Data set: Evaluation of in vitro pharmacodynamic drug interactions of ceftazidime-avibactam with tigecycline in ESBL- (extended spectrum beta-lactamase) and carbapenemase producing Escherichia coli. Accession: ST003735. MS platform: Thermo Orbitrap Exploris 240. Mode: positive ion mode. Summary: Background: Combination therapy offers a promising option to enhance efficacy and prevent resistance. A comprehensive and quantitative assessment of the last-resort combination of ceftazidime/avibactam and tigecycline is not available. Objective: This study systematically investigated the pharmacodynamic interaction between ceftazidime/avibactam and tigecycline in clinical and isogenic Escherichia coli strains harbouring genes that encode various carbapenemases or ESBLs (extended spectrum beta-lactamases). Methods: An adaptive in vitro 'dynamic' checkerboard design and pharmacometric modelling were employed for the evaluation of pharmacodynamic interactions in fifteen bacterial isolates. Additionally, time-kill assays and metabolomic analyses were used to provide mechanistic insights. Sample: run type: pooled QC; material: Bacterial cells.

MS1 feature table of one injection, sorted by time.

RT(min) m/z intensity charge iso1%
5.53 634.3439 1.2e6 1 41
5.53 132.1069 9.5e5 - -
5.54 104.0705 1.4e6 - -
5.54 215.1320 8.0e5 - -
5.54 585.3601 6.8e5 1 42
5.56 394.1971 1.9e6 1 23
5.56 343.2338 1.2e6 - -
5.56 490.1850 7.9e5 1 32
5.57 209.1284 5.5e6 1 16
5.57 575.3214 1.6e6 1 30
5.57 227.1520 1.6e6 - -
5.57 588.3022 9.5e5 1 39
5.57 159.0763 8.6e5 - -
5.57 640.4019 8.4e5 1 32
5.59 511.2507 1.0e6 1 29
5.59 84.0807 7.9e5 - -
5.60 669.3600 9.5e5 1 32
5.60 322.1759 8.1e5 - -
5.62 133.1051 7.3e6 - -
5.62 444.2127 6.3e6 1 24
5.62 596.3396 1.9e6 1 35
5.62 212.1393 1.8e6 1 16
5.62 373.1603 1.3e6 1 16
5.62 274.1874 6.1e5 - -
5.64 589.3225 1.0e6 1 27
5.65 408.2127 9.6e5 1 27
5.65 344.1926 9.2e5 - -
5.65 644.3316 8.2e5 1 49
5.65 296.1625 8.1e5 - -
5.67 521.2601 1.0e6 1 27
5.67 120.0904 9.0e5 - -
5.70 118.0889 2.0e6 - -
5.70 118.1034 7.4e5 - -
5.71 70.0650 4.3e6 - -
5.71 216.1360 1.2e6 - -
5.71 255.1583 9.1e5 - -
5.71 74.0599 7.5e5 - -
5.73 452.2501 3.8e6 1 25
5.74 227.1025 6.1e6 1 10
5.74 378.2022 3.6e6 - -
5.74 488.3187 2.6e6 1 25
5.74 358.1607 1.5e6 - -
5.74 377.1851 1.3e6 1 18
5.74 454.2658 1.1e6 1 34
5.76 90.0548 3.2e6 1 6
5.81 118.1042 5.9e5 - -
5.82 216.1359 5.1e6 1 16
5.82 215.1477 3.1e6 1 20
5.84 150.0582 6.8e6 - -
5.84 70.0638 4.5e6 1 5
5.84 546.3493 4.5e6 1 25
5.84 237.1234 4.2e6 1 15
5.84 314.2185 3.9e6 1 16
5.84 431.2974 3.2e6 1 17
5.84 577.2972 1.5e6 1 34
5.84 169.1334 1.5e6 - -
5.84 592.3334 9.8e5 1 42
5.85 216.1359 7.1e6 1 11
5.85 441.2342 2.3e6 - -
5.85 356.1581 2.2e6 1 16
5.85 329.1494 1.4e6 1 23
5.85 320.1636 8.2e5 - -
5.87 588.3595 2.4e6 1 25
5.87 340.1839 1.3e6 - -
5.87 611.3755 1.2e6 - -
5.87 329.1341 1.0e6 - -
5.87 228.4164 8.4e5 - -
5.87 253.0946 6.6e5 - -
5.88 120.0807 3.8e6 - -
5.88 141.0657 2.6e6 - -
5.88 215.0966 2.3e6 - -
5.88 215.1811 1.9e6 - -
5.88 76.0755 1.1e6 - -
5.88 215.0561 6.2e5 - -
5.90 374.2284 4.3e6 1 23
5.90 348.2028 1.2e6 1 19
5.90 447.2238 1.2e6 - -
5.90 603.3706 9.8e5 1 27
5.90 74.0599 9.7e5 - -
5.91 131.1177 2.7e6 - -
5.91 288.1916 1.8e6 - -
5.91 352.1866 1.1e6 - -
5.91 500.2234 9.0e5 1 30
5.91 324.1319 7.0e5 - -
5.91 308.1578 6.3e5 - -
5.91 512.2713 6.1e5 - -
5.93 500.3076 3.1e6 1 28
5.93 302.1497 1.9e6 - -
5.93 182.0811 1.7e6 - -
5.93 574.3441 1.7e6 1 28
5.93 566.3176 1.6e6 1 31
5.93 502.3236 1.5e6 1 25
5.93 136.0756 1.2e6 - -
5.93 273.1556 8.1e5 - -
5.93 383.1922 6.5e5 - -
5.95 488.3075 3.7e6 1 26
5.95 274.1761 3.0e6 1 15
5.95 495.2809 2.9e6 1 27
5.95 76.0756 2.5e6 - -
5.95 397.2444 2.4e6 - -
5.95 144.1018 1.1e6 - -
5.95 630.3158 1.0e6 1 42
5.95 617.3861 8.7e5 1 24
5.95 370.1736 7.7e5 - -
5.95 559.3443 7.6e5 - -
5.95 427.2550 7.4e5 - -
5.95 497.2601 6.8e5 - -
5.95 354.1998 6.4e5 - -
5.95 296.1577 6.4e5 - -
5.95 312.1317 6.2e5 - -
5.96 215.1830 6.0e5 - -
5.98 217.0971 7.2e5 - -
5.98 106.0498 7.0e5 - -
5.98 623.3423 6.1e5 - -
5.99 471.2810 5.7e6 1 26
5.99 357.2130 5.3e6 1 18
5.99 131.1178 4.3e6 1 7
5.99 129.1021 9.2e5 - -
5.99 395.1689 6.8e5 - -
5.99 114.0912 6.1e5 - -
6.01 578.3212 3.1e6 1 21
6.01 543.3132 1.9e6 - -
6.01 248.1105 1.5e6 - -
6.01 344.1450 1.0e6 - -
6.01 603.3161 9.7e5 1 29
6.01 681.3839 9.3e5 1 33
6.01 706.3791 6.2e5 - -
6.02 201.1233 7.5e6 1 11
6.02 173.1283 5.6e6 1 11
6.02 471.2923 2.1e6 1 29
6.02 358.1607 1.5e6 1 17
6.02 87.0997 1.2e6 - -
6.02 643.3475 1.1e6 1 25
6.02 355.1610 1.1e6 - -
6.04 699.3406 6.0e6 1 33
6.04 721.3224 2.7e6 - -
6.04 61.0105 1.7e6 - -
6.04 248.1077 1.4e6 - -
6.05 511.2871 2.9e6 1 26
6.05 247.1193 1.9e6 - -
6.05 150.0539 1.4e6 - -
6.05 737.2966 9.8e5 - -
6.05 376.1536 9.1e5 - -
6.05 150.0527 8.3e5 - -
6.05 247.1010 7.8e5 - -
6.07 552.2516 7.2e6 1 27
6.07 372.1561 5.4e6 1 20
6.07 655.3147 3.0e6 1 36
6.07 532.2795 2.3e6 1 25
6.07 575.3215 2.0e6 1 37
6.07 150.0543 1.9e6 - -
6.07 677.2965 1.7e6 1 27
6.07 157.0970 1.2e6 - -
6.07 628.3004 1.2e6 - -
6.07 153.0573 7.1e5 - -
6.07 606.3163 6.6e5 - -
6.07 693.2705 6.5e5 - -
6.08 520.2795 5.3e6 1 25
6.08 344.1039 4.3e6 - -
6.08 328.1299 2.6e6 1 17
6.08 106.0485 1.6e6 - -
6.08 531.2954 1.1e6 1 29
6.08 611.2881 9.5e5 - -
6.08 584.2739 6.1e5 - -
6.08 549.2431 5.9e5 - -
6.10 378.2022 3.9e6 1 21
6.10 151.0576 2.3e6 - -
6.10 633.2702 7.0e5 - -
6.10 352.0207 6.8e5 - -
6.10 445.2655 5.9e5 - -
6.12 591.3164 6.6e6 1 29
6.12 330.2022 4.1e6 1 18
6.12 61.0106 2.8e6 - -
6.12 251.1138 1.7e6 1 14
6.12 138.0548 1.7e6 - -
6.12 657.3251 1.6e6 1 29
6.12 138.0484 1.5e6 - -
6.12 400.1866 1.5e6 - -
6.12 613.2983 1.4e6 1 23
6.12 316.1978 1.4e6 - -
6.12 245.1495 1.3e6 - -
6.12 663.3705 1.0e6 1 44
6.12 109.0632 7.7e5 - -
6.12 508.2793 7.3e5 - -
6.12 533.2691 6.4e5 - -
6.12 284.1716 6.0e5 - -
6.12 224.1392 5.8e5 - -
6.13 102.0549 4.2e6 - -
6.13 470.2971 3.4e6 1 21
6.13 287.1734 3.1e6 - -
6.13 500.3078 2.0e6 1 28
6.13 183.1491 2.0e6 - -
6.13 667.3771 1.5e6 1 35
6.13 151.0552 1.3e6 - -
6.13 505.2767 1.2e6 1 31
6.13 320.1967 1.2e6 - -
6.13 519.2554 1.2e6 1 30
6.13 615.3702 1.2e6 - -
6.13 105.0561 1.1e6 - -
6.13 87.0262 9.6e5 - -
6.13 302.2073 7.1e5 - -
6.13 226.0823 6.9e5 - -
6.13 71.5445 6.7e5 - -
6.13 218.1208 6.4e5 - -
6.15 308.1579 5.7e6 1 16
6.15 211.1441 3.6e6 1 13
6.15 491.2502 2.9e6 1 24
6.15 593.3262 2.8e6 1 35
6.15 645.3811 2.2e6 1 27
6.15 609.3002 7.7e5 - -
6.15 150.0326 6.2e5 - -
6.15 511.2194 6.0e5 1 36
6.15 672.3915 5.9e5 - -
6.16 457.2656 2.3e6 1 23
6.16 286.1841 1.7e6 - -
6.16 511.3236 1.6e6 1 25
6.16 352.1867 1.4e6 - -
6.16 556.3337 1.3e6 1 19
6.16 527.1930 7.6e5 - -
6.16 203.1436 7.2e5 - -
6.18 400.2190 2.8e6 1 19
6.18 527.2821 1.1e6 1 26
6.18 74.0599 1.0e6 - -
6.18 481.2057 8.2e5 - -
6.18 575.3479 8.1e5 - -
6.19 443.2500 4.2e6 1 27
6.19 157.1335 2.6e6 - -
6.19 313.1216 1.0e6 1 18
6.19 185.1284 9.4e5 - -
6.19 465.2319 9.0e5 1 25
6.21 419.1448 2.0e6 1 26
6.22 200.1030 1.7e6 1 12
6.22 588.3599 9.8e5 1 32
6.22 683.3715 9.6e5 - -
6.22 369.2496 9.3e5 - -
6.24 60.0555 2.7e6 - -
6.24 599.3761 9.1e5 1 29
6.24 733.4334 8.0e5 1 45
6.24 204.1363 7.1e5 - -
6.24 396.2109 6.3e5 - -
6.24 412.1842 6.0e5 - -
6.26 209.1284 2.2e6 1 14
6.26 227.1521 6.5e5 - -
6.27 555.2446 1.2e6 1 34
6.27 473.2828 1.1e6 - -
6.27 471.2213 7.2e5 - -
6.29 90.0549 2.7e6 - -
6.29 508.2878 1.1e6 1 23
6.29 487.1951 8.1e5 - -
6.29 452.1907 6.9e5 1 20
6.29 674.3865 6.0e5 - -
6.30 60.0555 3.5e6 - -
6.32 449.2395 6.3e6 1 21
6.32 145.1083 4.1e6 - -
6.32 419.2613 2.1e6 1 18
6.32 429.2708 1.3e6 - -
6.32 456.2089 9.9e5 - -
6.32 436.2166 8.0e5 - -
6.32 217.1430 7.2e5 - -
6.32 399.2238 6.2e5 - -
6.33 414.2347 4.2e6 1 20
6.33 441.2344 2.8e6 1 26
6.33 172.0968 2.6e6 - -
6.33 585.3602 2.5e6 1 29
6.33 359.1448 1.4e6 1 26
6.33 462.2349 1.1e6 1 27
6.33 215.1336 1.1e6 - -
6.33 215.1322 1.1e6 - -
6.33 215.1457 1.0e6 - -
6.33 431.2500 7.9e5 1 23
6.35 120.0807 4.6e6 - -
6.35 491.2501 3.8e6 1 26
6.35 226.1299 3.6e6 1 14
6.35 243.1339 3.4e6 1 13
6.35 582.3243 3.3e6 1 24
6.35 574.3443 3.1e6 - -
6.35 191.1179 1.3e6 - -
6.35 472.2763 9.4e5 - -
6.35 361.2101 8.0e5 - -
6.35 215.1478 6.3e5 - -
6.36 398.1688 5.4e6 1 18
6.36 320.1717 4.8e6 1 18
6.36 157.0971 8.8e5 - -
6.38 382.1949 5.2e6 1 19
6.38 719.4179 4.4e6 1 39
6.38 130.0498 2.6e6 - -
6.38 741.3997 1.7e6 1 26
6.38 638.3395 1.0e6 1 35
6.38 212.0377 8.0e5 - -
6.38 757.3737 6.0e5 - -
6.39 116.0899 2.1e6 - -
6.39 592.3549 9.0e5 - -
6.41 281.1495 4.1e6 1 17
6.41 380.1929 2.1e6 1 23
6.41 257.1860 8.7e5 - -
6.41 169.1335 5.9e5 - -
6.42 187.1441 4.8e6 1 11
6.42 255.1314 3.6e6 1 9
6.42 74.0600 2.7e6 - -
6.42 234.1467 1.7e6 - -
6.42 126.0774 1.7e6 - -
6.42 271.1055 1.1e6 - -
6.42 444.2453 1.1e6 - -
6.42 288.1917 9.3e5 - -
6.42 238.1073 9.0e5 - -
6.42 74.0587 6.8e5 - -
6.44 366.2024 1.1e6 - -
6.44 397.2557 9.9e5 1 16
6.46 392.1851 7.7e6 1 17
6.46 499.2762 1.2e6 1 20
6.46 530.3180 7.6e5 - -
6.46 430.1408 7.0e5 - -
6.47 123.1029 8.3e5 - -
6.47 414.1669 6.9e5 - -
6.47 97.0760 6.7e5 - -
6.50 321.2000 1.4e6 - -
6.50 419.2500 6.5e5 - -
6.52 521.2716 1.9e6 1 33
6.52 101.0597 1.6e6 - -
6.52 456.2450 1.5e6 1 20
6.52 346.1972 1.3e6 - -
6.52 313.1216 1.1e6 - -
6.52 387.2602 8.3e5 - -
6.52 415.2553 7.5e5 - -
6.52 214.1551 7.4e5 - -
6.52 488.2535 6.8e5 1 49
6.52 478.2062 5.9e5 - -
6.53 100.0756 2.2e6 - -
6.53 148.0968 1.3e6 - -
6.55 314.2186 7.3e6 1 16
6.55 376.1865 2.4e6 1 21
6.55 416.1791 1.2e6 1 19
6.55 462.2322 9.0e5 1 31
6.55 432.1531 7.3e5 - -
6.55 598.3189 6.8e5 1 36
6.57 331.1975 3.5e6 1 16
6.57 412.1826 1.5e6 1 22
6.57 455.2499 1.1e6 1 20
6.57 369.1535 9.7e5 - -
6.57 353.1795 9.1e5 - -
6.57 199.1077 8.9e5 - -
6.57 175.1077 6.7e5 - -
6.58 118.0897 2.0e6 - -
6.58 241.1547 1.1e6 - -
6.60 448.2765 1.8e6 1 25
6.60 245.1608 1.5e6 1 15
6.60 529.2617 1.1e6 - -
6.61 529.2978 3.0e6 1 26
6.61 405.1562 1.1e6 - -
6.61 551.2798 7.4e5 - -
6.63 318.2023 4.9e6 - -
6.63 421.2657 2.1e6 1 20
6.63 83.0491 1.3e6 - -
6.63 435.2813 7.3e5 - -
6.63 82.0650 6.3e5 - -
6.64 320.1968 7.3e6 - -
6.64 286.1761 7.2e6 1 15
6.64 326.1686 3.8e6 1 13
6.64 342.1425 2.5e6 1 15
6.64 308.1581 1.3e6 1 16
6.64 518.3184 1.2e6 1 29
6.64 313.1328 1.1e6 - -
6.64 324.1320 1.1e6 - -
6.64 403.2552 7.4e5 - -
6.64 401.2032 6.2e5 - -
6.64 340.1845 6.0e5 - -
6.64 607.3657 5.8e5 - -
6.64 477.2918 5.8e5 - -
6.66 316.1866 7.2e6 1 17
6.66 300.2030 3.9e6 - -
6.66 553.3342 2.1e6 - -
6.66 359.1450 1.6e6 1 22
6.66 338.1685 1.4e6 1 16
6.66 119.0832 1.3e6 - -
6.66 401.1557 1.3e6 1 17
6.66 245.1496 1.3e6 - -
6.66 661.3764 1.1e6 - -
6.66 354.1426 1.1e6 - -
6.66 476.2239 8.9e5 - -
6.66 73.0777 8.7e5 - -
6.66 516.3028 7.7e5 - -
6.66 245.1245 6.5e5 - -
6.66 445.2655 6.4e5 - -
6.66 454.3024 6.2e5 - -
6.67 130.0862 7.4e6 1 7
6.67 275.2077 3.7e6 - -
6.67 383.2402 1.4e6 - -
6.67 156.0767 1.3e6 - -
6.67 380.1794 1.2e6 - -
6.67 319.2056 7.6e5 - -
6.67 673.3762 5.9e5 - -
6.67 405.2246 5.8e5 - -
6.69 123.1029 4.8e6 - -
6.69 76.0941 2.9e6 - -
6.69 429.2710 1.7e6 1 23
6.69 475.2219 9.9e5 - -
6.69 84.0807 7.3e5 - -
6.69 315.1815 6.3e5 - -
6.72 344.1453 4.7e6 1 17
6.72 116.0675 3.5e6 - -
